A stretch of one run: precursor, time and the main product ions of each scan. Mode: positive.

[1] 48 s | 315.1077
313.164, 9; 284.016, 3; 279.235, 4; 269.991, 3; 178.093, 10; 177.089, 38; 150.059, 15; 149.151, 3
149.057, 100; 125.046, 4; 106.035, 4; 105.032, 38; 93.069, 4

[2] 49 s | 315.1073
313.263, 4; 313.154, 10; 283.193, 4; 283.149, 3; 270.023, 4; 247.054, 4; 241.146, 4; 229.012, 4
183.101, 3; 178.095, 7; 177.089, 40; 169.995, 4; 150.060, 9; 149.058, 100; 123.042, 4; 106.035, 8
105.031, 45; 98.971, 4

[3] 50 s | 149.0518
138.048, 11; 131.985, 13; 130.956, 13; 129.048, 12; 124.959, 12; 121.025, 16; 116.054, 12; 106.036, 39
105.051, 15; 105.030, 100; 105.002, 16

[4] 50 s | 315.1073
313.161, 8; 280.236, 4; 279.049, 3; 272.926, 3; 236.091, 3; 189.160, 3; 178.091, 6; 177.089, 56
163.071, 7; 150.063, 3; 149.057, 100; 143.107, 4; 135.118, 4; 127.108, 3; 125.894, 4; 123.046, 3
106.037, 7; 105.033, 31

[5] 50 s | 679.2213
645.183, 3; 643.215, 5; 566.066, 3; 490.099, 3; 415.238, 3; 368.154, 3; 367.136, 8; 366.136, 26
365.231, 3; 365.134, 100; 355.697, 3; 339.105, 3; 338.105, 13; 337.682, 3; 337.103, 70; 215.066, 4
154.098, 4

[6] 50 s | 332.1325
329.233, 2; 315.103, 2; 295.181, 2; 283.203, 2; 270.860, 2; 257.069, 3; 248.979, 2; 248.205, 2
201.950, 2; 193.085, 4; 188.982, 2; 171.109, 3; 165.049, 2; 151.066, 2; 150.059, 15; 149.058, 100
106.039, 5; 105.032, 25

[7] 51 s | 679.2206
517.053, 2; 369.931, 3; 367.140, 7; 366.138, 21; 365.133, 100; 364.013, 2; 338.105, 21; 338.021, 2
337.101, 57; 313.006, 2; 105.033, 3

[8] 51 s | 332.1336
308.744, 2; 291.154, 2; 267.065, 2; 193.080, 2; 170.055, 2; 150.061, 12; 149.124, 2; 149.058, 100
148.981, 2; 125.092, 2; 106.036, 5; 105.032, 19

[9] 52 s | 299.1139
297.104, 7; 286.097, 8; 275.253, 16; 269.090, 7; 258.247, 12; 257.248, 13; 242.166, 7; 230.165, 7
226.037, 7; 217.079, 6; 215.997, 7; 193.085, 6; 178.093, 14; 177.089, 100; 123.041, 11; 106.033, 6
105.031, 26; 97.097, 7

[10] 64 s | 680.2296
652.064, 2; 617.119, 2; 612.101, 2; 570.782, 2; 367.141, 3; 366.135, 17; 365.133, 100; 339.103, 2
338.102, 6; 337.102, 33; 333.831, 2

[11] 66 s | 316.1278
291.103, 4; 283.156, 3; 261.114, 4; 235.077, 4; 204.928, 3; 194.014, 3; 187.033, 3; 185.121, 4
178.087, 14; 177.088, 40; 157.079, 4; 151.107, 3; 151.063, 4; 150.060, 13; 149.057, 100; 132.110, 4
105.892, 4; 105.031, 35

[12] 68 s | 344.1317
311.223, 3; 303.141, 4; 291.035, 3; 285.277, 3; 267.891, 3; 263.096, 4; 261.024, 3; 257.171, 4
252.243, 3; 247.082, 4; 211.096, 3; 193.967, 4; 164.077, 28; 163.073, 100; 162.969, 5; 157.134, 4
157.097, 4; 105.032, 46

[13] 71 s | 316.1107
314.159, 3; 285.022, 3; 276.065, 4; 243.020, 3; 226.046, 3; 224.065, 3; 207.028, 4; 178.090, 8
177.089, 37; 150.060, 10; 149.057, 100; 123.039, 3; 115.087, 4; 106.034, 6; 105.031, 31; 95.045, 3

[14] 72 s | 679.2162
676.210, 2; 659.043, 2; 651.545, 2; 621.339, 2; 517.157, 2; 397.733, 2; 386.295, 2; 367.140, 5
366.137, 28; 365.288, 2; 365.133, 100; 364.961, 2; 363.239, 2; 338.104, 9; 337.102, 52; 214.978, 3
205.084, 2; 197.003, 2

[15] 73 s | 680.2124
583.088, 2; 557.831, 2; 551.650, 3; 397.012, 2; 393.392, 3; 367.141, 6; 366.135, 21; 365.133, 100
357.029, 2; 341.109, 2; 339.098, 4; 338.107, 9; 337.283, 2; 337.100, 45; 301.019, 3; 283.032, 2
189.042, 2

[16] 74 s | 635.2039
573.183, 7; 572.146, 7; 507.562, 9; 380.025, 11; 342.833, 8; 339.105, 13; 338.103, 28; 337.103, 100
321.105, 8; 320.208, 8; 254.014, 8; 247.200, 7; 197.011, 9; 171.013, 9; 158.991, 7; 149.054, 7
122.082, 8; 118.006, 8

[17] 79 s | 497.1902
453.499, 4; 453.262, 4; 399.115, 4; 366.147, 4; 365.136, 15; 353.230, 4; 345.253, 4; 339.107, 3
338.106, 10; 337.148, 4; 337.103, 100; 337.018, 4; 336.094, 6; 315.223, 4; 245.017, 3; 197.226, 4
149.003, 4; 111.079, 4

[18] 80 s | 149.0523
146.962, 16; 143.101, 16; 132.002, 40; 129.034, 20; 127.048, 22; 125.014, 22; 123.077, 20; 118.047, 23
113.962, 17; 105.032, 100; 89.013, 20

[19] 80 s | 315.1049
313.259, 3; 313.161, 10; 289.098, 3; 284.120, 3; 247.079, 3; 228.053, 3; 219.102, 3; 187.066, 3
178.097, 4; 177.089, 32; 157.082, 4; 150.059, 7; 149.057, 100; 148.060, 3; 143.102, 3; 128.009, 3
105.031, 24; 94.011, 3

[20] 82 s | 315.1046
313.203, 4; 313.160, 11; 281.139, 4; 279.159, 4; 277.076, 3; 252.076, 3; 249.086, 4; 235.081, 4
183.103, 5; 178.090, 4; 177.089, 34; 175.006, 3; 151.065, 4; 150.062, 10; 149.058, 100; 124.952, 3
106.034, 5; 105.032, 43

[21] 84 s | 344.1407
327.066, 3; 283.015, 3; 258.093, 3; 205.076, 4; 185.107, 4; 184.106, 7; 183.097, 37; 165.078, 2
164.078, 33; 163.073, 100; 154.946, 3; 150.968, 3; 142.974, 3; 119.050, 3; 106.035, 10; 105.031, 44

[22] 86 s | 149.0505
128.948, 12; 122.082, 15; 105.031, 100; 103.053, 15

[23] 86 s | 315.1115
313.164, 12; 291.890, 3; 281.242, 3; 184.978, 3; 178.094, 4; 177.088, 32; 163.068, 3; 150.061, 18
149.057, 100; 135.084, 4; 125.132, 3; 123.042, 3; 106.036, 3; 105.033, 28

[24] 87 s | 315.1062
313.159, 6; 257.005, 2; 178.093, 5; 177.089, 28; 150.061, 11; 149.058, 100; 106.034, 3; 105.032, 20
91.053, 2

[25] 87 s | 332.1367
300.213, 5; 296.227, 5; 295.178, 5; 284.130, 5; 253.002, 5; 228.158, 5; 217.076, 6; 179.005, 5
151.095, 5; 150.062, 27; 149.058, 100; 120.078, 6; 111.037, 5; 106.033, 13; 105.032, 52; 101.930, 5

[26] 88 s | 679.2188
621.493, 4; 599.550, 4; 520.023, 4; 484.075, 4; 483.318, 4; 417.107, 4; 367.126, 4; 366.136, 22
365.132, 100; 353.970, 4; 339.112, 6; 338.108, 20; 337.104, 57; 314.305, 4; 177.090, 4; 164.073, 3
163.074, 4; 105.039, 4

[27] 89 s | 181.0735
179.070, 65; 165.087, 96; 159.970, 68; 159.046, 42; 154.047, 42; 147.031, 49; 144.107, 47; 141.959, 40
140.046, 40; 139.059, 49; 136.033, 40; 131.978, 49; 125.054, 44; 123.041, 74; 119.045, 40; 113.961, 74
110.046, 47; 97.967, 100

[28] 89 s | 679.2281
502.033, 3; 495.302, 3; 383.089, 5; 367.137, 6; 366.182, 3; 366.136, 24; 365.132, 100; 346.158, 3
339.338, 3; 338.103, 16; 337.102, 48; 327.148, 3; 292.978, 3; 277.033, 3; 257.091, 3; 250.947, 5
243.101, 3; 219.090, 3

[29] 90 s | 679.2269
651.551, 3; 591.147, 3; 479.305, 3; 442.950, 3; 367.136, 4; 366.136, 17; 365.133, 100; 338.107, 12
337.103, 55; 330.970, 3; 321.091, 3; 317.142, 3; 250.075, 3; 220.942, 3; 191.073, 3; 164.074, 3
154.125, 3; 117.002, 3

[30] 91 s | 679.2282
575.565, 3; 523.001, 3; 454.121, 3; 445.095, 3; 381.107, 5; 377.101, 3; 367.143, 5; 366.136, 31
365.132, 100; 339.106, 5; 338.103, 7; 337.181, 3; 337.100, 78; 326.968, 3; 319.099, 4; 287.899, 3
258.742, 3; 199.062, 3

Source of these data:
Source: Homo sapiens
Mass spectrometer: maXis
Sample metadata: material: skin swab
Project: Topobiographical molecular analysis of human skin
